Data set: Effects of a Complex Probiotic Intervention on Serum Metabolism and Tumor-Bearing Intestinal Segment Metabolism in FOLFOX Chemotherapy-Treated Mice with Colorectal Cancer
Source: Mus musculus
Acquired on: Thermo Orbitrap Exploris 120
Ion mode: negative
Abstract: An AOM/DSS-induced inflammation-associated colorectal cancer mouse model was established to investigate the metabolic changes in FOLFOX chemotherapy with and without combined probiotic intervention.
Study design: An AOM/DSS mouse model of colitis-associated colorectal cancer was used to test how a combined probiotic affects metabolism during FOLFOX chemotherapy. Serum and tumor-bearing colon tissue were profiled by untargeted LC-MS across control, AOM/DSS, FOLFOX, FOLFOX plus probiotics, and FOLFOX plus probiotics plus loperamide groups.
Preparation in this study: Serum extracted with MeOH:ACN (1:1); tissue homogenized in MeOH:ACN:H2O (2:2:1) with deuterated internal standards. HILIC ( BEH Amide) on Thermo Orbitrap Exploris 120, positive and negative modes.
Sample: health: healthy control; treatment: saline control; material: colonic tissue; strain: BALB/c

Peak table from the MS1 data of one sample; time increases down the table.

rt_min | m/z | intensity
2.19 | 221.092 | 8.5e5
2.19 | 251.103 | 6.9e5
2.19 | 306.057 | 4.3e5
2.19 | 328.039 | 2.9e5
2.19 | 142.975 | 2.6e5
2.19 | 288.083 | 1.9e5
2.19 | 235.108 | 1.7e5
2.19 | 305.073 | 1.6e5
2.19 | 302.098 | 1.6e5
2.19 | 336.080 | 1.3e5
2.19 | 306.070 | 1.3e5
2.19 | 340.068 | 1.2e5
2.21 | 127.001 | 7.4e5
2.21 | 255.046 | 2.5e5
2.22 | 393.263 | 2.4e5
2.22 | 393.161 | 1.8e5
2.22 | 267.025 | 1.3e5
2.22 | 142.050 | 1.3e5
2.23 | 144.030 | 7.9e5
2.23 | 126.019 | 6.2e5
2.23 | 229.007 | 3.4e5
2.23 | 330.166 | 1.7e5
2.24 | 336.061 | 2.3e5
2.24 | 480.308 | 1.6e5
2.25 | 230.996 | 4.5e5
2.25 | 101.980 | 1.9e5
2.26 | 423.274 | 2.5e5
2.26 | 240.046 | 1.3e5
2.28 | 394.161 | 1.8e5
2.28 | 159.965 | 1.4e5
2.28 | 172.097 | 1.3e5
2.28 | 98.020 | 1.1e5
2.29 | 190.071 | 1.4e5
2.30 | 249.091 | 4.8e5
2.30 | 278.087 | 4.6e5
2.30 | 260.077 | 1.6e5
2.30 | 116.972 | 1.2e5
2.31 | 314.064 | 4.4e5
2.31 | 572.298 | 3.3e5
2.31 | 570.282 | 2.0e5
2.32 | 256.058 | 1.4e6
2.32 | 568.266 | 1.4e6
2.32 | 119.034 | 4.8e5
2.32 | 220.082 | 4.5e5
2.32 | 222.951 | 4.0e5
2.32 | 280.103 | 2.2e5
2.32 | 653.244 | 1.1e5
2.33 | 544.266 | 6.0e5
2.33 | 251.103 | 5.0e5
2.33 | 546.282 | 4.4e5
2.33 | 231.134 | 4.0e5
2.33 | 351.139 | 1.5e5
2.33 | 212.053 | 1.3e5
2.35 | 522.282 | 1.3e6
2.35 | 643.287 | 6.0e5
2.35 | 242.051 | 3.0e5
2.35 | 215.027 | 1.6e5
2.35 | 480.272 | 1.3e5
2.36 | 285.093 | 1.4e6
2.36 | 621.302 | 7.4e5
2.36 | 578.344 | 4.8e5
2.36 | 495.271 | 3.4e5
2.36 | 236.078 | 2.7e5
2.36 | 117.055 | 2.5e5
2.36 | 258.074 | 2.4e5
2.36 | 704.265 | 1.8e5
2.37 | 222.097 | 6.1e5
2.37 | 206.045 | 5.0e5
2.37 | 520.266 | 2.5e5
2.38 | 550.313 | 3.2e5
2.38 | 150.015 | 1.1e5
2.39 | 188.082 | 6.5e5
2.39 | 595.287 | 4.3e5
2.39 | 251.014 | 3.7e5
2.39 | 229.032 | 3.5e5
2.39 | 494.251 | 1.1e5
2.40 | 183.015 | 1.1e6
2.40 | 546.280 | 6.9e5
2.40 | 609.276 | 5.5e5
2.40 | 562.253 | 4.4e5
2.40 | 625.249 | 3.9e5
2.40 | 647.231 | 2.5e5
2.40 | 253.092 | 2.0e5
2.40 | 193.071 | 1.1e5
2.41 | 187.108 | 6.3e5
2.41 | 267.992 | 1.3e5
2.42 | 203.999 | 4.1e5
2.42 | 197.042 | 2.1e5
2.42 | 301.979 | 2.0e5
2.42 | 236.991 | 1.7e5
2.42 | 294.994 | 1.5e5
2.42 | 510.282 | 1.5e5
2.42 | 365.030 | 1.3e5
2.42 | 262.954 | 1.2e5
2.42 | 171.997 | 1.0e5
2.44 | 134.047 | 9.0e5
2.44 | 619.287 | 2.2e5
2.44 | 383.981 | 1.5e5
2.44 | 173.093 | 1.4e5
2.44 | 207.138 | 1.3e5
2.44 | 201.087 | 1.1e5
2.45 | 684.296 | 4.6e5
2.45 | 496.266 | 4.5e5
2.45 | 681.321 | 4.5e5
2.45 | 75.008 | 4.3e5
2.45 | 266.084 | 1.8e5
2.46 | 597.302 | 1.5e6
2.46 | 201.124 | 8.5e5
2.46 | 327.217 | 4.6e5
2.46 | 300.038 | 2.5e5
2.47 | 246.074 | 8.0e5
2.47 | 306.082 | 5.2e5
2.47 | 147.045 | 4.0e5
2.47 | 322.060 | 3.7e5
2.47 | 262.048 | 3.6e5
2.47 | 249.048 | 3.6e5
2.47 | 329.232 | 2.9e5
2.47 | 286.002 | 1.9e5
2.47 | 404.061 | 1.8e5
2.47 | 388.085 | 1.5e5
2.47 | 309.056 | 1.4e5
2.47 | 204.063 | 1.2e5
2.48 | 628.169 | 1.4e6
2.48 | 367.060 | 1.0e6
2.48 | 380.060 | 1.0e6
2.48 | 383.034 | 7.0e5
2.48 | 565.174 | 6.8e5
2.48 | 601.150 | 4.2e5
2.48 | 462.063 | 3.4e5
2.48 | 446.089 | 2.6e5
2.48 | 465.037 | 2.6e5
2.48 | 440.072 | 2.2e5
2.48 | 449.063 | 2.1e5
2.48 | 424.095 | 2.1e5
2.48 | 318.060 | 1.9e5
2.48 | 146.045 | 1.7e5
2.48 | 468.012 | 1.6e5
2.48 | 522.073 | 1.5e5
2.48 | 478.037 | 1.4e5
2.48 | 272.086 | 1.3e5
2.48 | 452.038 | 1.1e5
2.48 | 356.016 | 1.1e5
2.49 | 253.216 | 1.3e6
2.49 | 340.042 | 1.7e5
2.49 | 302.096 | 1.6e5
2.50 | 217.119 | 1.4e6
2.50 | 187.108 | 1.2e6
2.50 | 160.061 | 1.2e6
2.50 | 436.086 | 9.0e5
2.50 | 259.012 | 4.1e5
2.50 | 349.099 | 2.9e5
2.50 | 199.037 | 2.7e5
2.50 | 458.068 | 2.3e5
2.50 | 443.114 | 2.1e5
2.50 | 162.055 | 1.8e5
2.50 | 172.061 | 1.5e5
2.50 | 474.042 | 1.3e5
2.50 | 243.097 | 1.1e5
2.51 | 103.040 | 1.4e6
2.51 | 237.972 | 1.3e6
2.51 | 203.082 | 9.4e5
2.51 | 557.308 | 9.4e5
2.51 | 212.090 | 8.5e5
2.51 | 272.098 | 6.5e5
2.51 | 336.061 | 6.1e5
2.51 | 273.065 | 6.1e5
2.51 | 288.075 | 5.8e5
2.51 | 328.980 | 5.7e5
2.51 | 253.946 | 5.2e5
2.51 | 267.025 | 5.1e5
2.51 | 305.055 | 5.1e5
2.51 | 266.041 | 4.4e5
2.51 | 226.082 | 4.1e5
2.51 | 344.954 | 4.1e5
2.51 | 228.063 | 3.5e5
2.51 | 215.108 | 3.4e5
2.51 | 368.050 | 3.4e5
2.51 | 289.078 | 3.1e5
2.51 | 321.050 | 2.6e5
2.51 | 416.095 | 2.6e5
2.51 | 174.977 | 2.2e5
2.51 | 272.033 | 2.1e5
2.51 | 291.094 | 2.1e5
2.51 | 102.027 | 2.1e5
2.51 | 250.972 | 2.1e5
2.51 | 87.045 | 1.9e5
2.51 | 292.129 | 1.8e5
2.51 | 429.931 | 1.7e5
2.51 | 429.061 | 1.6e5
2.51 | 213.051 | 1.5e5
2.51 | 310.984 | 1.5e5
2.51 | 294.039 | 1.5e5
2.51 | 250.963 | 1.5e5
2.51 | 294.178 | 1.4e5
2.51 | 393.240 | 1.4e5
2.51 | 325.062 | 1.4e5
2.51 | 85.029 | 1.3e5
2.51 | 317.001 | 1.3e5
2.51 | 131.084 | 1.3e5
2.51 | 231.082 | 1.3e5
2.51 | 473.116 | 1.1e5
2.53 | 158.082 | 1.2e6
2.53 | 234.998 | 6.7e5
2.53 | 221.092 | 3.3e5
2.53 | 167.020 | 2.8e5
2.53 | 275.117 | 2.1e5
2.53 | 205.065 | 2.1e5
2.53 | 234.986 | 2.1e5
2.53 | 370.077 | 1.9e5
2.53 | 297.242 | 1.3e5
2.53 | 215.064 | 1.2e5
2.53 | 207.077 | 1.2e5
2.53 | 332.975 | 1.1e5
2.53 | 138.987 | 1.1e5
2.54 | 321.079 | 1.8e5
2.54 | 219.080 | 1.8e5
2.55 | 322.076 | 5.9e5
2.55 | 303.080 | 4.4e5
2.55 | 300.105 | 3.9e5
2.55 | 285.083 | 1.8e5
2.55 | 254.079 | 1.7e5
2.55 | 319.054 | 1.7e5
2.55 | 158.048 | 1.7e5
2.55 | 354.101 | 1.2e5
2.56 | 256.058 | 5.6e5
2.56 | 272.061 | 3.0e5
2.56 | 381.007 | 1.8e5
2.56 | 439.192 | 1.7e5
2.56 | 410.129 | 1.1e5
2.57 | 278.113 | 5.7e5
2.57 | 196.001 | 4.5e5
2.57 | 99.006 | 3.0e5
2.57 | 285.093 | 2.1e5
2.57 | 158.988 | 1.4e5
2.57 | 179.066 | 1.3e5
2.57 | 481.202 | 1.3e5
2.58 | 102.056 | 1.6e5
2.59 | 235.075 | 2.4e5
2.59 | 344.134 | 2.1e5
2.59 | 385.160 | 2.0e5
2.59 | 427.171 | 1.8e5
2.60 | 262.092 | 1.2e6
2.60 | 87.020 | 1.1e6
2.60 | 155.020 | 1.1e6
2.60 | 225.108 | 8.5e5
2.60 | 179.055 | 8.1e5
2.60 | 208.118 | 4.6e5
2.60 | 119.034 | 4.4e5
2.60 | 129.019 | 3.6e5
2.60 | 227.139 | 3.1e5
2.60 | 330.166 | 2.2e5
2.60 | 327.191 | 2.1e5
2.60 | 198.089 | 2.0e5
2.60 | 548.374 | 1.8e5
2.60 | 113.024 | 1.7e5
2.60 | 172.957 | 1.6e5
2.60 | 296.225 | 1.5e5
2.60 | 159.029 | 1.2e5
2.60 | 260.077 | 1.1e5
2.62 | 293.207 | 1.5e6
2.62 | 154.036 | 8.8e5
2.62 | 188.082 | 6.7e5
2.62 | 296.181 | 4.1e5
2.62 | 278.087 | 2.9e5
2.62 | 393.186 | 2.8e5
2.62 | 310.149 | 2.8e5
2.62 | 351.176 | 2.5e5
2.62 | 209.066 | 2.0e5
2.62 | 421.271 | 1.6e5
2.62 | 281.013 | 1.4e5
2.62 | 551.349 | 1.2e5
2.63 | 139.026 | 1.1e6
2.63 | 212.090 | 7.3e5
2.63 | 288.075 | 5.8e5
2.63 | 348.126 | 3.9e5
2.63 | 103.003 | 3.9e5
2.63 | 468.169 | 3.0e5
2.63 | 254.220 | 2.6e5
2.63 | 183.028 | 1.9e5
2.63 | 395.255 | 1.6e5
2.63 | 467.185 | 1.6e5
2.64 | 228.083 | 9.1e5
2.64 | 138.042 | 4.2e5
2.64 | 252.062 | 3.6e5
2.64 | 116.035 | 3.4e5
2.64 | 264.034 | 2.1e5
2.64 | 96.020 | 2.0e5
2.64 | 176.056 | 1.7e5
2.64 | 209.045 | 1.4e5
2.64 | 370.077 | 1.4e5
2.64 | 354.101 | 1.2e5
2.64 | 347.142 | 1.1e5
2.64 | 263.050 | 1.1e5
2.65 | 282.251 | 1.3e6
2.65 | 267.008 | 3.5e5
2.65 | 663.289 | 2.6e5
2.65 | 305.016 | 1.9e5
2.65 | 340.020 | 1.4e5
2.65 | 282.982 | 1.3e5
2.65 | 266.025 | 1.2e5
2.65 | 364.086 | 1.2e5
2.66 | 229.144 | 2.7e5
2.66 | 223.019 | 2.0e5
2.66 | 142.050 | 1.8e5
2.66 | 415.305 | 1.5e5
2.67 | 143.991 | 5.8e5
2.67 | 187.108 | 5.6e5
2.67 | 272.061 | 3.6e5
2.67 | 220.995 | 1.6e5
2.67 | 253.092 | 1.3e5
2.67 | 156.052 | 1.1e5
2.67 | 299.072 | 1.1e5
2.68 | 219.977 | 1.1e6
2.68 | 487.235 | 6.8e5
2.68 | 244.043 | 6.7e5
2.68 | 381.007 | 3.8e5
2.68 | 234.975 | 2.2e5
2.68 | 396.981 | 2.0e5
2.68 | 314.979 | 1.6e5
2.68 | 219.048 | 1.5e5
2.69 | 181.071 | 1.1e6
2.69 | 222.951 | 3.3e5
2.69 | 237.087 | 2.9e5
2.69 | 301.979 | 2.6e5
2.69 | 661.274 | 2.4e5
2.69 | 130.050 | 1.8e5
2.71 | 244.066 | 6.0e5
2.71 | 162.939 | 3.0e5
2.71 | 217.047 | 1.4e5
2.71 | 255.046 | 1.2e5
2.72 | 341.082 | 1.0e6
2.72 | 290.054 | 8.1e5
2.72 | 236.004 | 7.7e5
2.72 | 306.032 | 7.6e5
2.72 | 230.046 | 7.1e5
2.72 | 233.020 | 4.9e5
2.72 | 388.034 | 3.3e5
2.72 | 226.996 | 2.9e5
2.72 | 372.057 | 2.8e5
2.72 | 253.030 | 2.7e5
2.72 | 284.061 | 2.3e5
2.72 | 246.020 | 2.1e5
2.72 | 293.029 | 1.6e5
2.72 | 309.006 | 1.4e5
2.72 | 330.122 | 1.3e5
2.72 | 470.036 | 1.3e5
2.72 | 391.008 | 1.2e5
2.72 | 336.061 | 1.2e5
2.72 | 404.008 | 1.2e5
2.73 | 242.051 | 1.3e6
2.73 | 259.012 | 3.2e5
2.73 | 328.106 | 2.4e5
2.73 | 215.032 | 2.2e5
2.73 | 283.254 | 1.5e5
2.73 | 358.147 | 1.3e5
2.73 | 236.052 | 1.2e5
2.74 | 258.145 | 9.9e5
2.74 | 173.093 | 5.6e5
2.74 | 211.001 | 4.5e5
2.74 | 235.973 | 2.5e5
2.75 | 299.005 | 7.6e5
2.75 | 283.027 | 6.7e5
2.75 | 359.013 | 5.1e5
2.75 | 203.999 | 4.9e5
2.75 | 187.108 | 4.6e5
2.75 | 174.992 | 3.3e5
2.75 | 374.991 | 2.7e5
2.75 | 365.030 | 2.3e5
2.75 | 343.036 | 2.0e5
2.75 | 286.002 | 2.0e5
2.75 | 441.016 | 1.9e5
2.75 | 179.107 | 1.8e5
2.75 | 361.988 | 1.6e5
2.75 | 206.974 | 1.5e5
2.75 | 456.992 | 1.4e5
2.76 | 116.928 | 1.7e5
2.77 | 302.072 | 6.5e5
2.77 | 203.103 | 5.7e5
2.77 | 209.948 | 5.0e5
2.77 | 308.055 | 3.3e5
2.77 | 227.066 | 2.0e5
2.77 | 371.050 | 1.7e5
2.77 | 137.035 | 1.4e5
2.79 | 387.106 | 7.4e5
2.79 | 305.248 | 6.8e5
2.79 | 793.036 | 2.2e5
2.79 | 306.085 | 1.5e5
2.79 | 430.069 | 1.5e5
2.79 | 134.894 | 1.3e5
2.79 | 242.077 | 1.1e5
2.80 | 338.011 | 6.0e5
2.80 | 1018.083 | 3.3e5
2.80 | 316.033 | 2.4e5
2.80 | 328.235 | 2.4e5
2.80 | 326.995 | 2.1e5
2.80 | 329.248 | 1.7e5
2.80 | 398.079 | 1.6e5
2.80 | 223.932 | 1.2e5
2.81 | 812.584 | 1.5e6
2.81 | 874.593 | 1.4e6
